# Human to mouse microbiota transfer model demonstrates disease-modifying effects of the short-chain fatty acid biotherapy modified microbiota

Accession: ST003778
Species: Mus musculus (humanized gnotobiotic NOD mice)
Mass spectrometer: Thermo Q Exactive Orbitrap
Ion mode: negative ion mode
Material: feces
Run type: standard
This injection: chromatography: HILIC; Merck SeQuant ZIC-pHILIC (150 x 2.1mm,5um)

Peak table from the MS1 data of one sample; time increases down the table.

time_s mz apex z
1618 600.7627 4.7e4 -
1618 547.7802 4.3e4 -
1618 361.8650 1.1e5 -
1618 544.7723 6.3e4 -
1618 344.8765 5.5e4 -
1618 236.4061 3.6e4 -
1618 447.8319 3.3e4 -
1618 586.7600 3.3e4 -
1619 494.7985 1.3e5 -
1619 196.9356 1.3e5 -
1619 400.8674 7.9e4 -
1619 311.8915 6.6e4 -
1619 464.8208 5.6e4 -
1619 378.8526 4.0e4 -
1619 325.8745 3.8e4 -
1620 500.8162 8.6e4 -
1620 368.8714 6.9e4 -
1620 369.8517 5.4e4 -
1620 472.8095 5.1e4 -
1620 567.7762 3.9e4 -
1620 700.7086 3.6e4 -
1621 100.0039 1.4e5 -
1621 238.9129 6.5e4 -
1621 130.0145 6.0e4 -
1623 142.9171 1.3e5 -
1623 108.9373 6.2e4 -
1623 280.8732 5.6e4 -
1623 174.9088 5.4e4 -
1623 182.9225 4.2e4 -
1623 246.8977 3.4e4 -
1623 214.9016 3.3e4 -
1624 145.9706 4.7e4 -
1624 240.8810 4.5e4 -
1624 163.8964 3.8e4 -
1625 168.9486 1.7e5 -
1625 165.8944 4.5e4 -
1626 356.1713 1.2e5 -
1626 237.1090 1.0e5 -
1626 180.9260 8.1e4 -
1626 139.0149 7.1e4 -
1626 103.0036 5.8e4 -
1626 180.0414 5.8e4 -
1626 121.9439 4.0e4 -
1626 140.9336 3.7e4 -
1626 157.0254 3.7e4 -
1626 118.0145 3.5e4 -
1627 150.9379 1.6e5 -
1627 119.9469 1.5e5 -
1627 129.0304 1.2e5 -
1627 112.0039 1.2e5 -
1627 101.9807 8.1e4 -
1627 126.0196 8.1e4 -
1627 134.8946 7.8e4 -
1627 156.0414 6.5e4 -
1627 156.9081 6.4e4 -
1627 144.0301 6.2e4 -
1627 197.8078 5.7e4 -
1627 142.0258 5.4e4 -
1627 87.0086 5.2e4 -
1627 88.0039 4.8e4 -
1627 329.1525 4.7e4 -
1627 85.0042 4.2e4 -
1627 92.9279 4.2e4 -
1627 130.0508 4.0e4 -
1627 136.8917 3.9e4 -
1628 114.0195 2.1e5 -
1628 152.0464 2.1e5 -
1628 96.0090 2.0e5 -
1628 190.8944 1.8e5 -
1628 140.9192 1.6e5 -
1628 141.0305 1.5e5 -
1628 123.0199 1.3e5 -
1628 128.0352 1.2e5 -
1628 118.9516 1.2e5 -
1628 110.0246 1.0e5 -
1628 115.0148 1.0e5 -
1628 153.0305 8.3e4 -
1628 391.9074 8.0e4 -
1628 135.0199 7.9e4 -
1628 155.0461 7.6e4 -
1628 127.0148 7.5e4 -
1628 117.0305 7.0e4 -
1628 94.0046 6.9e4 -
1628 364.8890 6.8e4 -
1628 124.0152 5.3e4 -
1628 131.0460 5.2e4 -
1628 161.0122 4.9e4 -
1628 167.9832 4.8e4 -
1628 131.0712 4.7e4 -
1628 119.0353 4.6e4 -
1628 195.8108 4.5e4 -
1628 109.0042 4.3e4 -
1628 108.0454 4.2e4 -
1628 171.0411 4.0e4 -
1628 132.0301 3.9e4 -
1628 90.0195 3.7e4 -
1628 100.9983 3.4e4 -
1629 236.9528 2.0e5 -
1629 286.0786 1.9e5 -
1629 292.8913 1.8e5 -
1629 160.8419 1.6e5 -
1629 138.0308 1.6e5 -
1629 209.9340 1.6e5 -
1629 288.9086 1.5e5 -
1629 162.8390 1.4e5 -
1629 189.8579 1.3e5 -
1629 102.0196 1.2e5 -
1629 86.0246 1.2e5 -
1629 119.0249 1.1e5 -
1629 237.9493 1.1e5 -
1629 112.0403 1.0e5 -
1629 130.9571 8.9e4 -
1629 211.9313 7.1e4 -
1629 120.0202 6.9e4 -
1629 255.8222 6.9e4 -
1629 97.0042 6.5e4 -
1629 154.0257 6.1e4 -
1629 257.8191 5.9e4 -
1629 158.9441 5.5e4 -
1629 157.0617 5.4e4 -
1629 212.9282 5.3e4 -
1629 120.9486 4.7e4 -
1629 136.0152 4.7e4 -
1629 118.0509 4.6e4 -
1629 168.9805 4.4e4 -
1629 149.0606 4.3e4 -
1629 203.0425 4.2e4 -
1629 328.1550 4.0e4 -
1629 157.9761 3.9e4 -
1629 247.9897 3.9e4 -
1629 176.0227 3.7e4 -
1629 297.8228 3.6e4 -
1630 277.1807 2.1e5 -
1630 121.0406 1.9e5 -
1630 294.1345 1.7e5 -
1630 412.8735 1.6e5 -
1630 187.8609 1.3e5 -
1630 176.9291 1.2e5 -
1630 126.0308 1.1e5 -
1630 174.9544 1.0e5 -
1630 117.0193 1.0e5 -
1630 310.9015 9.7e4 -
1630 185.1545 9.6e4 -
1630 377.1369 9.4e4 -
1630 127.9781 9.3e4 -
1630 316.8837 8.4e4 -
1630 143.0460 8.4e4 -
1630 134.8653 8.2e4 -
1630 101.0242 7.8e4 -
1630 141.0668 7.5e4 -
1630 188.9656 7.3e4 -
1630 249.1495 7.1e4 -
1630 129.0668 6.9e4 -
1630 287.9116 6.8e4 -
1630 215.0422 6.7e4 -
1630 233.9240 6.7e4 -
1630 170.0571 6.6e4 -
1630 192.1154 6.1e4 -
1630 124.0402 6.1e4 -
1630 191.0571 5.4e4 -
1630 123.0312 5.4e4 -
1630 171.8314 5.3e4 -
1630 158.1265 4.8e4 -
1630 152.9392 4.6e4 -
1630 114.0559 4.0e4 -
1630 408.8368 3.9e4 -
1630 327.1812 3.6e4 -
1630 184.9941 3.4e4 -
1631 173.9572 2.2e5 -
1631 102.0559 2.2e5 -
1631 164.0464 1.5e5 -
1631 170.9967 1.5e5 -
1631 127.9480 1.4e5 -
1631 277.1443 1.3e5 -
1631 151.0512 1.3e5 -
1631 164.8998 1.1e5 -
1631 150.0308 1.1e5 -
1631 155.9467 1.1e5 -
1631 271.0609 9.9e4 -
1631 246.0570 9.8e4 -
1631 214.9265 9.2e4 -
1631 182.0571 9.0e4 -
1631 98.0358 9.0e4 -
1631 137.0719 8.9e4 -
1631 93.0093 8.9e4 -
1631 234.9322 8.5e4 -
1631 414.8723 8.4e4 -
1631 253.8834 7.9e4 -
1631 160.0515 7.7e4 -
1631 180.0778 7.7e4 -
1631 116.0352 7.6e4 -
1631 168.0418 7.5e4 -
1631 156.9549 6.7e4 -
1631 133.0869 5.8e4 -
1631 169.0617 5.8e4 -
1631 176.0464 5.6e4 -
1631 114.0307 5.0e4 -
1631 177.0416 4.8e4 -
1631 128.0464 4.1e4 -
1631 209.0676 4.1e4 -
